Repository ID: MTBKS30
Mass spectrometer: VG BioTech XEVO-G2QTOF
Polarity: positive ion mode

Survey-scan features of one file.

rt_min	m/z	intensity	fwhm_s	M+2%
2.62	501.138	1.2e2	2	-
2.62	199.989	1.2e2	6	-
2.62	154.987	1.7e2	6	-
2.63	169.976	3.6e2	8	-
2.63	710.191	2.2e2	1	-
2.63	202.948	1.7e2	1	-
2.63	207.067	1.7e2	2	-
2.63	128.955	2.4e2	6	-
2.63	229.157	1.6e2	5	-
2.63	130.053	1.3e2	9	-
2.63	335.108	1.2e2	1	-
2.63	111.983	1.1e2	3	-
2.64	804.143	2.2e2	5	-
2.65	726.233	3.6e2	3	-
2.68	711.223	3.9e2	5	-
2.68	763.126	2.0e2	6	-
2.68	323.054	2.0e2	4	-
2.68	724.203	1.7e2	6	-
2.68	135.080	1.7e2	4	-
2.68	1090.746	1.3e2	6	-
2.70	518.137	3.9e2	17	-
2.70	801.132	1.2e2	8	-
2.71	235.144	4.1e2	3	-
2.71	202.946	1.4e2	8	-
2.72	448.197	3.3e2	4	-
2.72	531.103	2.3e2	6	-
2.72	708.163	1.7e2	6	-
2.72	402.567	1.6e2	3	-
2.72	125.059	1.2e2	3	-
2.72	89.506	1.6e2	3	-
2.73	727.204	3.9e2	1	-
2.73	619.247	1.2e2	4	-
2.74	394.591	1.9e2	2	-
2.74	659.162	1.5e2	8	-
2.74	156.138	1.5e2	2	-
2.74	809.122	1.3e2	7	-
2.75	762.109	3.2e2	7	-
2.75	307.175	3.2e2	2	-
2.75	803.125	2.9e2	9	-
2.75	387.099	2.0e2	3	-
